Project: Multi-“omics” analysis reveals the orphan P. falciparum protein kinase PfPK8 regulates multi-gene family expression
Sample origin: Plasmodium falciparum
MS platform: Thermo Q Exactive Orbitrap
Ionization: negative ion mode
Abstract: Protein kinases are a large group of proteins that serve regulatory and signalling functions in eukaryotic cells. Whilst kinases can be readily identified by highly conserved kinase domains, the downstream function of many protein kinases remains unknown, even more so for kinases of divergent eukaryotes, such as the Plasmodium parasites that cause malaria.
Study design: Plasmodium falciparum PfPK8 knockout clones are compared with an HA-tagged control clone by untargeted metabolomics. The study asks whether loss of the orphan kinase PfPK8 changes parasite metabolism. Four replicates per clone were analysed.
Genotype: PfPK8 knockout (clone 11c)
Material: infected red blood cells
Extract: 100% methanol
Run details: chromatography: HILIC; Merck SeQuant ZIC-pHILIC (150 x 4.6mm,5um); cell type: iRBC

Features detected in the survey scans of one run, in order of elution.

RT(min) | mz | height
10.74 | 637.349 | 6.6e4
10.74 | 102.056 | 6.5e4
10.74 | 751.243 | 6.0e4
10.74 | 395.124 | 5.9e4
10.74 | 757.253 | 5.8e4
10.74 | 483.213 | 4.6e4
10.76 | 448.180 | 3.2e5
10.76 | 513.146 | 2.2e5
10.76 | 623.334 | 1.8e5
10.76 | 419.171 | 1.0e5
10.76 | 711.307 | 8.5e4
10.76 | 692.432 | 6.6e4
10.76 | 319.037 | 5.4e4
10.76 | 463.260 | 5.0e4
10.76 | 87.045 | 4.6e4
10.78 | 497.227 | 2.4e5
10.78 | 743.271 | 6.9e4
10.78 | 101.736 | 5.2e4
10.78 | 103.999 | 5.1e4
10.78 | 257.058 | 4.7e4
10.78 | 129.039 | 4.7e4
10.78 | 608.338 | 4.6e4
10.78 | 570.246 | 4.6e4
10.79 | 275.047 | 2.0e5
10.79 | 471.177 | 1.8e5
10.79 | 187.098 | 1.5e5
10.79 | 112.995 | 1.3e5
10.79 | 112.979 | 1.2e5
10.79 | 113.036 | 1.2e5
10.79 | 658.264 | 7.6e4
10.79 | 554.250 | 7.1e4
10.79 | 512.203 | 7.1e4
10.79 | 519.154 | 6.7e4
10.79 | 335.069 | 5.2e4
10.79 | 201.113 | 5.1e4
10.79 | 298.190 | 4.9e4
10.81 | 505.172 | 2.9e5
10.81 | 130.097 | 2.0e5
10.81 | 420.164 | 1.3e5
10.81 | 330.167 | 9.8e4
10.81 | 299.066 | 9.1e4
10.81 | 527.154 | 7.0e4
10.81 | 676.334 | 5.8e4
10.82 | 279.099 | 8.1e4
10.82 | 130.104 | 5.8e4
10.82 | 99.045 | 5.4e4
10.82 | 513.209 | 5.2e4
10.82 | 211.145 | 4.8e4
10.84 | 399.250 | 2.0e5
10.84 | 226.165 | 1.2e5
10.84 | 241.217 | 8.8e4
10.84 | 103.015 | 7.3e4
10.84 | 112.997 | 5.7e4
10.84 | 212.835 | 4.7e4
10.84 | 367.224 | 4.5e4
10.86 | 316.152 | 3.3e5
10.86 | 112.977 | 1.6e5
10.86 | 274.104 | 7.7e4
10.86 | 461.205 | 4.6e4
10.86 | 364.163 | 4.5e4
10.87 | 515.329 | 2.6e5
10.87 | 144.067 | 1.7e5
10.87 | 213.161 | 1.6e5
10.87 | 744.555 | 1.3e5
10.87 | 289.056 | 1.0e5
10.87 | 642.254 | 7.4e4
10.87 | 281.112 | 5.7e4
10.87 | 188.078 | 5.0e4
10.87 | 351.056 | 4.6e4
10.89 | 438.236 | 3.2e5
10.89 | 426.137 | 7.4e4
10.89 | 420.130 | 5.7e4
10.89 | 400.253 | 5.0e4
10.89 | 122.976 | 4.9e4
10.91 | 234.081 | 5.4e4
10.91 | 317.155 | 5.0e4
10.92 | 404.156 | 2.6e5
10.92 | 117.056 | 5.9e4
10.94 | 190.583 | 1.3e5
10.96 | 143.083 | 1.9e5
10.97 | 405.159 | 5.3e4
10.99 | 115.004 | 5.0e4
11.00 | 214.833 | 4.5e4
11.02 | 467.324 | 5.1e4
11.02 | 361.136 | 4.6e4
11.04 | 112.977 | 1.6e5
11.04 | 112.998 | 7.8e4
11.04 | 101.024 | 5.3e4
11.05 | 103.015 | 8.0e4
11.05 | 219.176 | 7.6e4
11.05 | 459.150 | 4.7e4
11.07 | 437.168 | 3.3e5
11.07 | 159.078 | 1.7e5
11.09 | 227.104 | 1.2e5
11.09 | 219.099 | 1.1e5
11.09 | 152.996 | 5.4e4
11.09 | 717.529 | 4.9e4
11.10 | 165.570 | 8.3e4
11.10 | 267.096 | 5.9e4
11.10 | 88.040 | 5.2e4
11.12 | 245.114 | 3.8e5
11.12 | 396.188 | 6.1e4
11.15 | 293.115 | 7.6e4
11.17 | 189.088 | 2.6e5
11.19 | 296.137 | 2.0e5
11.19 | 745.560 | 6.8e4
11.19 | 391.571 | 5.0e4
11.21 | 784.151 | 2.1e5
11.21 | 354.129 | 1.4e5
11.21 | 352.064 | 4.6e4
11.22 | 741.499 | 2.0e5
11.22 | 112.995 | 1.5e5
11.22 | 105.936 | 7.8e4
11.22 | 160.950 | 7.6e4
11.24 | 178.072 | 7.3e4
11.24 | 423.152 | 7.2e4
11.24 | 516.331 | 5.7e4
11.29 | 188.078 | 5.3e4
11.30 | 369.251 | 1.1e5
11.30 | 193.072 | 8.3e4
11.30 | 227.140 | 5.6e4
11.32 | 513.211 | 2.2e5
11.32 | 206.047 | 8.8e4
11.32 | 167.058 | 8.3e4
11.32 | 250.037 | 6.7e4
11.32 | 213.078 | 4.6e4
11.34 | 112.977 | 1.6e5
11.34 | 242.078 | 7.2e4
11.34 | 483.319 | 5.8e4
11.34 | 699.479 | 5.3e4
11.34 | 251.065 | 5.2e4
11.35 | 112.993 | 1.6e5
11.35 | 130.097 | 1.4e5
11.37 | 678.500 | 3.6e5
11.37 | 269.076 | 9.6e4
11.37 | 672.337 | 4.8e4
11.39 | 216.107 | 2.3e5
11.39 | 171.078 | 1.3e5
11.39 | 207.075 | 1.2e5
11.39 | 396.181 | 4.9e4
11.40 | 129.092 | 1.0e5
11.40 | 130.098 | 8.4e4
11.40 | 229.156 | 7.0e4
11.40 | 247.068 | 5.5e4
11.40 | 417.163 | 5.1e4
11.42 | 241.156 | 2.1e5
11.42 | 426.191 | 5.3e4
11.42 | 397.221 | 4.6e4
11.44 | 112.979 | 1.1e5
11.44 | 893.609 | 6.8e4
11.46 | 112.977 | 1.5e5
11.46 | 214.145 | 4.9e4
11.49 | 260.089 | 3.2e5
11.49 | 353.158 | 2.1e5
11.49 | 116.929 | 7.2e4
11.51 | 152.018 | 7.2e4
11.51 | 667.440 | 7.0e4
11.52 | 150.040 | 5.3e4
11.54 | 105.019 | 6.4e4
11.56 | 414.171 | 1.3e5
11.56 | 653.331 | 7.0e4
11.56 | 112.972 | 4.5e4
11.57 | 429.155 | 6.8e4
11.59 | 225.065 | 4.3e5
11.59 | 444.210 | 1.2e5
11.59 | 241.039 | 1.1e5
11.59 | 534.197 | 8.5e4
11.61 | 407.172 | 4.6e4
11.62 | 265.057 | 8.9e4
11.64 | 177.041 | 2.2e5
11.66 | 562.119 | 4.7e4
11.67 | 116.960 | 1.2e5
11.67 | 149.046 | 1.1e5
11.67 | 679.504 | 8.7e4
11.67 | 389.168 | 6.4e4
11.67 | 364.119 | 5.5e4
11.67 | 185.105 | 4.6e4
11.69 | 112.977 | 1.2e5
11.72 | 617.355 | 6.8e4
11.72 | 216.099 | 5.6e4
11.72 | 496.216 | 5.0e4
11.76 | 321.050 | 7.3e4
11.77 | 445.700 | 1.2e5
11.79 | 253.087 | 2.9e5
11.79 | 112.994 | 1.5e5
11.79 | 112.979 | 1.1e5
11.79 | 275.068 | 4.6e4
11.81 | 892.407 | 1.9e5
11.81 | 296.797 | 1.1e5
11.81 | 122.968 | 9.4e4
11.81 | 306.049 | 6.9e4
11.81 | 119.050 | 5.4e4
11.81 | 203.054 | 4.7e4
11.82 | 100.986 | 2.7e5
11.82 | 188.939 | 6.6e4
11.82 | 204.913 | 5.0e4
11.84 | 110.036 | 1.1e5
11.84 | 264.060 | 7.4e4
11.84 | 855.365 | 5.1e4
11.86 | 173.082 | 1.1e5
